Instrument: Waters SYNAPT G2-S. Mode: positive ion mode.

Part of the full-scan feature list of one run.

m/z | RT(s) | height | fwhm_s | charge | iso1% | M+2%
270.141 | 809 | 4.8e2 | 7 | - | - | -
551.246 | 809 | 4.4e2 | 3 | - | - | -
309.005 | 809 | 5.1e2 | 4 | - | - | -
502.195 | 809 | 7.2e2 | 4 | - | - | -
564.262 | 809 | 6.3e2 | 6 | - | - | -
752.226 | 809 | 6.0e2 | 10 | - | - | -
687.291 | 809 | 4.7e2 | 3 | - | - | -
674.309 | 810 | 8.7e2 | 2 | - | - | -
577.248 | 810 | 8.6e2 | 3 | - | - | -
741.297 | 810 | 5.3e2 | 17 | - | - | -
187.142 | 810 | 4.9e2 | 2 | - | - | -
630.265 | 810 | 6.3e2 | 1 | - | - | -
812.337 | 810 | 4.7e2 | 13 | - | - | -
660.243 | 810 | 4.5e2 | 4 | - | - | -
714.287 | 811 | 4.7e2 | 1 | - | - | -
573.230 | 811 | 6.2e2 | 16 | 1 | 54 | -
670.263 | 811 | 5.6e2 | 9 | - | - | -
417.156 | 811 | 4.6e2 | 2 | - | - | -
364.136 | 811 | 4.5e2 | 8 | - | - | -
447.132 | 811 | 4.4e2 | 6 | - | - | -
745.345 | 811 | 7.6e2 | 9 | - | - | -
320.110 | 811 | 7.0e2 | 1 | - | - | -
785.330 | 811 | 6.8e2 | 3 | - | - | -
491.208 | 811 | 5.3e2 | 5 | - | - | -
324.152 | 811 | 4.4e2 | 3 | - | - | -
459.469 | 812 | 8.9e2 | 22 | - | - | -
418.160 | 812 | 4.4e2 | 3 | - | - | -
362.362 | 812 | 7.0e2 | 5 | - | - | -
356.111 | 812 | 6.6e2 | 7 | - | - | -
730.270 | 812 | 6.9e2 | 9 | - | - | -
907.252 | 812 | 6.7e2 | 5 | - | - | -
644.269 | 812 | 6.2e2 | 6 | - | - | -
516.237 | 812 | 5.0e2 | 1 | - | - | -
453.183 | 812 | 4.8e2 | 8 | - | - | -
648.289 | 812 | 4.4e2 | 2 | - | - | -
505.220 | 812 | 4.4e2 | 2 | - | - | -
621.282 | 812 | 4.4e2 | 5 | - | - | -
351.151 | 812 | 6.3e2 | 2 | - | - | -
473.133 | 812 | 5.1e2 | 4 | - | - | -
439.214 | 812 | 4.3e2 | 11 | - | - | -
685.202 | 813 | 7.8e2 | 2 | - | - | -
268.296 | 813 | 5.4e2 | 4 | - | - | -
528.191 | 814 | 6.5e2 | 13 | - | - | -
719.320 | 814 | 5.7e2 | 4 | - | - | -
635.297 | 814 | 5.4e2 | 7 | - | - | -
717.361 | 814 | 4.6e2 | 4 | - | - | -
560.235 | 814 | 4.9e2 | 9 | - | - | -
352.210 | 814 | 4.5e2 | 8 | - | - | -
686.238 | 814 | 4.5e2 | 8 | - | - | -
462.187 | 814 | 6.9e2 | 6 | - | - | -
659.245 | 814 | 6.5e2 | 4 | - | - | -
759.201 | 816 | 4.5e2 | 5 | - | - | -
503.212 | 816 | 4.9e2 | 3 | - | - | -
833.235 | 817 | 7.0e2 | 5 | - | - | -
506.210 | 817 | 8.7e2 | 19 | - | - | -
505.228 | 817 | 7.3e2 | 14 | - | - | -
480.208 | 817 | 6.4e2 | 4 | - | - | -
275.091 | 817 | 5.2e2 | 10 | - | - | -
361.138 | 817 | 4.4e2 | 11 | - | - | -
329.108 | 817 | 7.0e2 | 3 | - | - | -
462.200 | 817 | 4.6e2 | 2 | - | - | -
752.227 | 817 | 5.0e2 | 10 | - | - | -
515.535 | 817 | 4.7e2 | 3 | - | - | -
433.158 | 819 | 6.6e2 | 7 | - | - | -
706.342 | 819 | 4.4e2 | 2 | - | - | -
758.198 | 819 | 4.4e2 | 3 | - | - | -
172.041 | 819 | 4.5e2 | 8 | - | - | -
621.280 | 819 | 6.1e2 | 4 | - | - | -
599.225 | 819 | 5.7e2 | 5 | - | - | -
447.133 | 819 | 7.2e2 | 1 | - | - | -
557.227 | 819 | 5.5e2 | 3 | - | - | -
644.274 | 819 | 5.4e2 | 4 | - | - | -
356.112 | 820 | 5.4e2 | 8 | - | - | -
533.239 | 820 | 6.5e2 | 12 | - | - | -
524.221 | 820 | 6.2e2 | 10 | - | - | -
556.231 | 820 | 4.6e2 | 4 | - | - | -
324.151 | 820 | 5.2e2 | 7 | - | - | -
631.274 | 821 | 4.6e2 | 2 | - | - | -
686.192 | 821 | 7.1e2 | 19 | - | - | -
670.266 | 821 | 5.8e2 | 3 | - | - | -
485.197 | 821 | 5.7e2 | 11 | - | - | -
621.284 | 821 | 5.4e2 | 4 | - | - | -
741.300 | 821 | 5.3e2 | 2 | - | - | -
611.178 | 821 | 4.5e2 | 3 | - | - | -
816.384 | 821 | 7.3e2 | 5 | - | - | -
396.192 | 821 | 5.8e2 | 8 | - | - | -
745.352 | 821 | 5.0e2 | 3 | - | - | -
503.204 | 822 | 6.8e2 | 7 | - | - | -
462.182 | 822 | 6.0e2 | 3 | - | - | -
761.209 | 822 | 5.9e2 | 29 | - | - | -
183.082 | 822 | 5.0e2 | 7 | - | - | -
518.167 | 822 | 6.1e2 | 1 | - | - | -
486.184 | 822 | 5.5e2 | 16 | - | - | -
489.197 | 822 | 4.5e2 | 6 | - | - | -
280.114 | 822 | 6.8e2 | 7 | - | - | -
675.315 | 822 | 5.0e2 | 3 | - | - | -
785.343 | 822 | 5.0e2 | 1 | - | - | -
480.217 | 822 | 4.7e2 | 5 | - | - | -
833.230 | 822 | 8.2e2 | 5 | - | - | -
760.221 | 822 | 4.4e2 | 1 | - | - | -
362.364 | 823 | 5.9e2 | 33 | - | - | -
906.247 | 823 | 5.1e2 | 10 | - | - | -
363.156 | 823 | 4.4e2 | 10 | - | - | -
745.340 | 823 | 7.7e2 | 11 | - | - | -
670.262 | 823 | 7.0e2 | 5 | - | - | -
364.137 | 823 | 6.1e2 | 4 | - | - | -
719.318 | 823 | 5.6e2 | 13 | - | - | -
597.306 | 823 | 4.6e2 | 10 | - | - | -
710.354 | 823 | 4.6e2 | 4 | - | - | -
515.211 | 824 | 7.3e2 | 5 | - | - | -
462.191 | 824 | 4.8e2 | 1 | - | - | -
615.203 | 824 | 4.6e2 | 1 | - | - | -
589.204 | 824 | 8.5e2 | 2 | - | - | -
240.229 | 824 | 8.1e2 | 14 | - | - | -
489.185 | 824 | 5.3e2 | 8 | - | - | -
786.336 | 824 | 4.7e2 | 7 | - | - | -
462.185 | 824 | 7.7e2 | 3 | - | - | -
635.302 | 824 | 5.9e2 | 6 | - | - | -
270.142 | 824 | 5.0e2 | 12 | - | - | -
604.275 | 825 | 5.0e2 | 6 | - | - | -
621.279 | 825 | 4.6e2 | 1 | - | - | -
347.311 | 825 | 4.9e2 | 5 | - | - | -
574.247 | 825 | 4.6e2 | 3 | - | - | -
349.326 | 825 | 6.2e2 | 3 | - | - | -
319.126 | 825 | 6.0e2 | 2 | - | - | -
488.196 | 826 | 8.8e2 | 2 | - | - | -
659.238 | 826 | 8.6e2 | 6 | 1 | 54 | -
515.530 | 826 | 8.5e2 | 24 | - | - | -
573.229 | 826 | 7.7e2 | 11 | - | - | -
675.313 | 826 | 7.0e2 | 8 | - | - | -
701.306 | 826 | 8.5e2 | 8 | - | - | -
324.146 | 826 | 7.4e2 | 5 | - | - | -
648.290 | 826 | 6.0e2 | 6 | - | - | -
374.334 | 826 | 6.0e2 | 4 | - | - | -
564.254 | 826 | 4.3e2 | 4 | - | - | -
280.092 | 826 | 7.0e2 | 2 | - | - | -
835.228 | 826 | 4.6e2 | 5 | - | - | -
599.232 | 827 | 5.6e2 | 5 | - | - | -
686.199 | 827 | 5.5e2 | 6 | - | - | -
296.292 | 827 | 4.8e2 | 5 | - | - | -
631.264 | 827 | 4.6e2 | 5 | - | - | -
462.201 | 827 | 8.2e2 | 2 | - | - | -
529.248 | 827 | 4.9e2 | 3 | - | - | -
591.272 | 827 | 4.8e2 | 4 | - | - | -
400.137 | 828 | 6.6e2 | 9 | - | - | -
687.292 | 828 | 6.4e2 | 14 | - | - | -
258.276 | 828 | 5.6e2 | 6 | - | - | -
98.974 | 828 | 4.8e2 | 8 | - | - | -
163.040 | 828 | 4.6e2 | 21 | - | - | -
635.299 | 829 | 5.2e2 | 9 | - | - | -
471.176 | 829 | 4.6e2 | 15 | - | - | -
416.148 | 829 | 7.2e2 | 5 | - | - | -
329.107 | 829 | 6.2e2 | 2 | - | - | -
757.274 | 829 | 5.2e2 | 5 | - | - | -
773.350 | 829 | 4.4e2 | 3 | - | - | -
647.298 | 829 | 5.1e2 | 10 | 1 | 65 | -
452.200 | 830 | 5.4e2 | 24 | - | - | -
599.782 | 830 | 4.7e2 | 4 | - | - | -
559.230 | 830 | 9.0e2 | 4 | - | - | -
557.219 | 830 | 6.8e2 | 17 | - | - | -
670.258 | 830 | 5.2e2 | 4 | - | - | -
551.246 | 832 | 4.7e2 | 7 | - | - | -
111.091 | 832 | 4.4e2 | 5 | - | - | -
758.218 | 832 | 9.0e2 | 3 | - | - | -
180.100 | 832 | 6.0e2 | 4 | - | - | -
715.300 | 833 | 6.2e2 | 2 | - | - | -
670.263 | 833 | 5.6e2 | 11 | - | - | -
422.191 | 833 | 5.1e2 | 4 | - | - | -
467.228 | 833 | 5.6e2 | 6 | - | - | -
745.337 | 833 | 5.2e2 | 2 | - | - | -
462.181 | 833 | 4.6e2 | 2 | - | - | -
631.259 | 833 | 5.1e2 | 2 | - | - | -
686.189 | 833 | 6.5e2 | 7 | - | - | -
599.225 | 833 | 6.5e2 | 16 | - | - | -
462.202 | 833 | 6.4e2 | 2 | - | - | -
686.236 | 833 | 5.9e2 | 20 | - | - | -
701.303 | 834 | 4.5e2 | 1 | - | - | -
329.102 | 834 | 8.1e2 | 1 | - | - | -
804.393 | 834 | 5.6e2 | 1 | - | - | -
246.075 | 834 | 4.4e2 | 13 | - | - | -
630.271 | 834 | 8.8e2 | 4 | - | - | -
533.235 | 834 | 8.6e2 | 2 | - | - | -
667.330 | 834 | 5.8e2 | 3 | - | - | -
324.143 | 834 | 5.2e2 | 4 | - | - | -
303.103 | 834 | 4.6e2 | 7 | - | - | -
631.271 | 834 | 7.7e2 | 8 | - | - | -
242.281 | 834 | 6.2e2 | 6 | - | - | -
183.083 | 834 | 4.5e2 | 5 | - | - | -
471.172 | 835 | 5.5e2 | 4 | - | - | -
644.266 | 835 | 7.0e2 | 4 | - | - | -
715.308 | 835 | 4.7e2 | 2 | - | - | -
296.291 | 835 | 4.4e2 | 19 | - | - | -
621.283 | 835 | 7.3e2 | 10 | - | - | -
686.201 | 835 | 5.9e2 | 3 | - | - | -
556.231 | 835 | 5.3e2 | 2 | - | - | -
470.129 | 835 | 4.5e2 | 10 | - | - | -
648.281 | 835 | 6.3e2 | 7 | - | - | -
701.314 | 835 | 6.2e2 | 4 | - | - | -
485.200 | 835 | 6.0e2 | 4 | - | - | -
503.207 | 835 | 4.8e2 | 8 | - | - | -
